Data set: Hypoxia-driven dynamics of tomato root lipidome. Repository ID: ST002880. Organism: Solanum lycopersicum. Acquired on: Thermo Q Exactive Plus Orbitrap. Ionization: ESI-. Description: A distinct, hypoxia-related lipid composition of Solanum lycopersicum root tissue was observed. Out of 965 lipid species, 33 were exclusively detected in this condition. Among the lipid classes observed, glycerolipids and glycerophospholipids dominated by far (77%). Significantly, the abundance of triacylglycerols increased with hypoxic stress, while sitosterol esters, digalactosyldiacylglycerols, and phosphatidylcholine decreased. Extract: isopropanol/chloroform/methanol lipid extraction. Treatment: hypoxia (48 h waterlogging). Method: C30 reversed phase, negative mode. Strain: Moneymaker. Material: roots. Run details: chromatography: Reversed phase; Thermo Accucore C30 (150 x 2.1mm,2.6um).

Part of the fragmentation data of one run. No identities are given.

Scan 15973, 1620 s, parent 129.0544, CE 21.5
[61.987:24.4]
[67.923:21.5]
[84.984:38.5]
[85.028:100.0]
[101.023:30.6]
[129.054:38.2]

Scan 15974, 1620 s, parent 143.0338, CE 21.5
[52.079:38.3]
[53.069:35.9]
[61.987:43.5]
[64.946:38.3]
[99.044:55.0]
[113.925:100.0]

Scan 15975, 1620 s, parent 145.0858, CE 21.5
[83.049:19.3]
[99.080:14.1]
[99.924:4.4]
[100.932:32.7]
[101.059:19.7]
[101.932:3.4]
[115.919:100.0]
[116.919:8.8]
[116.927:5.1]
[145.086:22.0]

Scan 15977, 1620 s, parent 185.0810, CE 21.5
[97.064:2.6]
[125.096:11.3]
[126.890:2.5]
[127.888:7.9]
[138.889:10.0]
[139.888:6.3]
[140.866:3.9]
[140.899:65.2]
[141.091:34.6]
[141.904:3.5]
[156.894:100.0]
[167.071:3.3]
[185.081:24.7]

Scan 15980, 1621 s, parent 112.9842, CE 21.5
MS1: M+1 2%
[68.994:100.0]
[112.984:9.5]

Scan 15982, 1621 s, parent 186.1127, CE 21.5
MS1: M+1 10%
[97.914:2.0]
[125.096:60.0]
[127.888:4.2]
[139.888:6.6]
[141.904:6.7]
[142.094:2.5]
[142.123:2.2]
[142.897:20.5]
[158.892:29.5]
[186.113:100.0]

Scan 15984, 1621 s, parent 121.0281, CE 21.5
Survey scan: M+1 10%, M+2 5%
[74.970:2.2]
[94.028:5.1]
[102.102:2.3]
[107.038:2.3]
[121.028:100.0]

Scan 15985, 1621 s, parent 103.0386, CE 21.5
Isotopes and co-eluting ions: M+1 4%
[57.033:100.0]
[59.012:14.3]
[59.049:29.8]
[61.987:19.5]
[103.039:37.5]

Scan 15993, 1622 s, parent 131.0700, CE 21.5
[85.064:23.4]
[87.044:100.0]
[99.924:14.9]
[113.023:13.8]
[113.925:34.7]
[131.070:72.7]

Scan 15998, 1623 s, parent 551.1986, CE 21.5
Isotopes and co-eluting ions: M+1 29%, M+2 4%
[68.994:10.3]
[112.984:100.0]

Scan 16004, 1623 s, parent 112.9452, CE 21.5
[68.994:100.0]

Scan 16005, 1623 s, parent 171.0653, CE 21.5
[59.012:5.6]
[74.960:20.1]
[76.956:40.1]
[109.065:9.8]
[110.081:5.6]
[111.080:7.0]
[112.984:100.0]
[127.075:75.8]
[127.111:9.7]
[134.864:8.6]
[171.065:34.5]

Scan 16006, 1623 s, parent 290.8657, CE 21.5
[61.049:3.2]
[112.984:16.3]
[164.888:10.3]
[247.170:3.6]
[258.876:100.0]

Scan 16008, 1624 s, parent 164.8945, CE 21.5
[63.999:2.3]
[75.924:2.2]
[82.982:2.3]
[88.975:2.0]
[93.033:3.7]
[96.959:4.0]
[121.028:17.1]
[121.065:3.1]
[149.008:22.9]
[164.896:100.0]

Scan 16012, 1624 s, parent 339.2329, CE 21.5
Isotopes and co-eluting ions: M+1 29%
[163.111:3.3]
[339.233:100.0]

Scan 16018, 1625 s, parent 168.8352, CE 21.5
[50.071:2.0]
[54.067:1.9]
[70.893:7.7]
[70.897:4.7]
[71.049:4.7]
[81.033:2.7]
[97.064:6.6]
[125.059:8.2]
[125.096:68.7]
[168.835:100.0]

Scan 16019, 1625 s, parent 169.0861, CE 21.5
[71.049:8.6]
[82.110:3.3]
[97.064:9.5]
[123.080:4.7]
[125.059:11.9]
[125.096:100.0]
[134.864:7.5]
[169.086:44.5]

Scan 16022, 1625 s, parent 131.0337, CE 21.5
[62.026:10.2]
[85.064:26.6]
[87.044:100.0]
[89.073:10.5]
[101.028:11.7]
[113.925:49.6]
[131.034:44.5]

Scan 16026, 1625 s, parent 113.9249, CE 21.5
[57.033:2.6]
[59.049:5.6]
[68.994:100.0]
[69.998:84.2]
[93.048:2.2]
[97.930:5.2]
[113.925:33.6]

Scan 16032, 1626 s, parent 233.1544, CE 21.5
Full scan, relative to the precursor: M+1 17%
[75.088:0.9]
[97.064:1.8]
[112.984:1.5]
[117.927:1.2]
[138.998:2.5]
[159.064:3.0]
[176.939:1.2]
[188.942:4.9]
[200.865:1.3]
[200.938:2.9]
[201.940:2.2]
[205.831:1.2]
[233.153:100.0]

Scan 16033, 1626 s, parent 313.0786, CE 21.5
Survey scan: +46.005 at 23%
[75.007:52.1]
[91.021:100.0]
[255.232:7.5]
[297.046:7.0]

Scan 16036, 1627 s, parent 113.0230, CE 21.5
[68.994:100.0]

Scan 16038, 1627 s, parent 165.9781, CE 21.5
[74.887:1.7]
[79.977:1.7]
[96.894:1.7]
[134.005:2.4]
[150.008:5.5]
[165.978:100.0]

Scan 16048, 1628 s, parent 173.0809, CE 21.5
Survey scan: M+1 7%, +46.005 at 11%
[59.012:4.9]
[99.924:1.9]
[111.080:61.1]
[112.083:2.5]
[127.111:2.7]
[129.055:3.3]
[129.091:5.9]
[129.878:7.4]
[173.081:100.0]

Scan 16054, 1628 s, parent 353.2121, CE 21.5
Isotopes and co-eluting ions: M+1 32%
[70.897:4.5]
[70.902:6.6]
[177.092:2.4]
[193.822:2.1]
[209.176:2.0]
[237.783:1.9]
[326.835:2.0]
[337.817:2.2]
[353.212:100.0]

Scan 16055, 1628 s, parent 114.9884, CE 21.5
[68.994:100.0]
[70.936:32.9]
[70.939:11.1]
[97.930:19.2]
[98.023:5.9]
[99.924:74.7]
[101.873:5.3]
[102.953:5.6]
[114.988:16.0]

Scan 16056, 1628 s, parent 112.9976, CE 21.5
[68.994:100.0]

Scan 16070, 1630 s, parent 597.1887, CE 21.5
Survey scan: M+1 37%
[100.932:12.7]
[112.984:11.3]
[115.919:46.3]
[142.813:4.1]
[158.974:100.0]
[367.140:4.4]
[483.961:4.6]
[491.137:4.4]

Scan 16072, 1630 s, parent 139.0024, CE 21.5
[70.992:91.6]
[85.066:20.9]
[96.959:51.9]
[111.007:88.9]
[139.005:100.0]

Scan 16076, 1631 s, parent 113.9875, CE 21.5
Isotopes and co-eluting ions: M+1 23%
[59.049:2.5]
[68.994:100.0]
[69.998:85.4]
[97.930:5.4]
[113.988:16.8]

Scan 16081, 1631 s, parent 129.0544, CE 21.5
[61.987:19.6]
[72.030:17.1]
[85.028:100.0]
[85.118:15.3]
[99.924:14.7]
[101.023:25.3]
[102.984:16.0]
[104.865:13.8]
[129.054:26.2]

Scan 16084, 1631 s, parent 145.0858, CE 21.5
[63.001:2.2]
[65.065:2.2]
[70.077:27.4]
[75.097:2.2]
[83.049:27.2]
[99.080:11.0]
[99.924:5.0]
[100.932:42.2]
[101.059:26.7]
[101.932:4.5]
[115.919:100.0]
[116.919:12.0]
[116.927:6.0]
[145.086:17.7]

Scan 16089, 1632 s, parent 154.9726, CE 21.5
[58.990:8.4]
[60.986:23.8]
[68.994:18.2]
[111.044:3.1]
[111.080:4.9]
[112.984:100.0]
[154.973:3.3]

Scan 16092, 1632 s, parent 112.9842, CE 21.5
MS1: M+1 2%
[68.994:100.0]
[112.984:9.4]

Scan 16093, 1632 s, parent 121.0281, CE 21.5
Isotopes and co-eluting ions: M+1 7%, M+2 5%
[70.663:14.6]
[80.643:1.8]
[94.028:3.0]
[104.669:2.0]
[117.106:2.0]
[121.028:100.0]

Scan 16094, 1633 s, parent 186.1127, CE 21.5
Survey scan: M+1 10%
[59.012:2.0]
[69.940:17.0]
[97.064:2.7]
[115.920:1.5]
[125.096:61.1]
[127.888:3.1]
[139.888:2.4]
[140.886:1.7]
[141.904:2.7]
[142.094:1.8]
[142.897:10.5]
[143.070:2.2]
[158.892:16.4]
[186.113:100.0]

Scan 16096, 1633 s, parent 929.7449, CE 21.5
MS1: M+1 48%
[118.088:66.8]
[252.754:73.9]
[325.310:100.0]
[536.032:68.0]
[574.323:79.5]
[593.956:75.0]

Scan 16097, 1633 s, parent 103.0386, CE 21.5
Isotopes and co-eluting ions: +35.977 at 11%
[57.033:100.0]
[59.049:20.3]
[61.987:7.0]
[62.033:4.5]
[103.038:20.8]

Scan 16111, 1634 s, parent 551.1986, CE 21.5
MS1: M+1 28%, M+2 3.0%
[68.994:9.4]
[112.984:100.0]

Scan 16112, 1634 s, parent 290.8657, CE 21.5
[112.984:8.6]
[164.888:8.9]
[258.848:2.1]
[258.876:100.0]
[258.904:2.0]
[290.866:3.7]

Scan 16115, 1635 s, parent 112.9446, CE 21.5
[68.994:100.0]

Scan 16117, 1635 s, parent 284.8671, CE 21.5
[112.984:13.1]
[127.001:3.3]
[146.008:3.6]
[158.889:10.7]
[223.028:9.6]
[239.059:4.4]
[252.877:100.0]
[284.869:5.3]

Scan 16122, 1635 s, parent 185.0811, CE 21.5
[69.027:2.2]
[97.065:4.0]
[113.059:2.4]
[123.080:3.9]
[125.096:14.9]
[127.888:3.8]
[138.890:3.9]
[139.889:3.6]
[140.867:2.7]
[140.899:62.5]
[141.091:37.8]
[141.904:4.7]
[156.894:100.0]
[185.081:22.1]

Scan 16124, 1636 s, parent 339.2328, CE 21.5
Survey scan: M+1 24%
[163.111:3.3]
[339.233:100.0]

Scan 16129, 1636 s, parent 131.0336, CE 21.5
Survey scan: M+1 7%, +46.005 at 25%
[69.033:11.8]
[70.896:68.5]
[74.922:10.7]
[85.064:40.6]
[87.044:100.0]
[99.924:19.0]
[113.925:47.1]
[131.034:49.6]

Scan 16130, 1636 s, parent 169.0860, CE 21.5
[70.899:18.2]
[71.049:9.2]
[97.064:8.4]
[123.080:5.7]
[125.059:10.9]
[125.096:100.0]
[126.099:4.7]
[134.864:7.5]
[169.086:42.2]

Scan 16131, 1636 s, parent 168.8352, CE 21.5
[71.026:9.0]
[71.048:4.9]
[97.064:6.3]
[115.865:1.8]
[123.079:2.2]
[125.060:4.2]
[125.096:64.0]
[134.864:2.9]
[168.835:100.0]

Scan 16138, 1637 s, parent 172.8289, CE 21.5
[59.012:3.7]
[62.963:1.6]
[76.957:2.5]
[78.953:2.4]
[99.925:1.4]
[99.960:1.6]
[111.043:1.5]
[111.080:52.5]
[112.984:7.4]
[127.112:3.2]
[128.879:2.6]
[129.054:3.5]
[129.090:4.4]
[129.878:11.3]
[155.886:2.4]
[156.894:2.1]
[172.830:100.0]

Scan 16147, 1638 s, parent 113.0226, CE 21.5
[68.994:100.0]

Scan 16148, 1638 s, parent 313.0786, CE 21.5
[50.995:2.2]
[53.906:2.4]
[61.973:2.3]
[75.007:100.0]
[91.021:67.4]
[255.233:10.3]
[297.048:4.3]

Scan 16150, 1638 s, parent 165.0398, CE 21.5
[93.033:15.3]
[96.958:16.9]
[121.028:88.8]
[121.064:20.9]
[130.904:9.7]
[136.931:10.4]
[149.008:100.0]
[165.040:55.6]

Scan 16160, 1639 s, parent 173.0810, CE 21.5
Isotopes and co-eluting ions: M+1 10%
[59.012:5.8]
[64.057:2.0]
[71.063:1.7]
[111.044:2.7]
[111.080:63.5]
[124.998:1.8]
[127.111:4.1]
[129.054:4.5]
[129.091:5.1]
[129.878:9.4]
[145.085:2.4]
[154.946:2.2]
[155.070:2.5]
[162.052:1.9]
[173.081:100.0]

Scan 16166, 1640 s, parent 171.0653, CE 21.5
[56.929:6.4]
[57.038:7.0]
[59.012:6.9]
[87.085:5.8]
[99.080:8.9]
[109.064:14.0]
[111.080:10.8]
[112.984:12.5]
[127.075:100.0]
[127.111:10.6]
[171.065:53.6]

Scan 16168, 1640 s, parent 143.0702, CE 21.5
[99.043:50.1]
[113.925:100.0]
[143.070:83.2]

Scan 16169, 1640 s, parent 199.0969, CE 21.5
[85.089:7.9]
[96.925:10.3]
[110.942:40.1]
[137.059:9.4]
[155.070:9.6]
[155.107:72.6]
[156.894:82.6]
[166.890:39.3]
[199.097:100.0]

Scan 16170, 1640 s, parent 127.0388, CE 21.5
[83.049:100.0]
[127.038:84.3]

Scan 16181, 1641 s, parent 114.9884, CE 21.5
[59.012:5.2]
[68.994:100.0]
[71.012:7.3]
[71.049:6.1]
[97.930:9.1]
[99.924:53.7]
[114.988:7.7]

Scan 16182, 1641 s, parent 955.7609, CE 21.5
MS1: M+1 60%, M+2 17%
[98.945:75.1]
[100.077:87.8]
[103.868:82.0]
[138.980:71.9]
[179.135:89.3]
[671.139:100.0]

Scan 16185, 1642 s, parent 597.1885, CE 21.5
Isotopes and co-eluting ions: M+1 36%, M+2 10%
[100.932:16.6]
[107.087:3.1]
[112.984:16.7]
[115.919:38.9]
[158.974:100.0]
[194.835:3.3]
[207.125:3.6]
[262.774:3.2]

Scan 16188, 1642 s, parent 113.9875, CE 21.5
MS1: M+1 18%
[57.033:3.5]
[59.049:3.5]
[68.994:100.0]
[69.998:87.1]
[97.930:5.1]
[113.987:22.7]
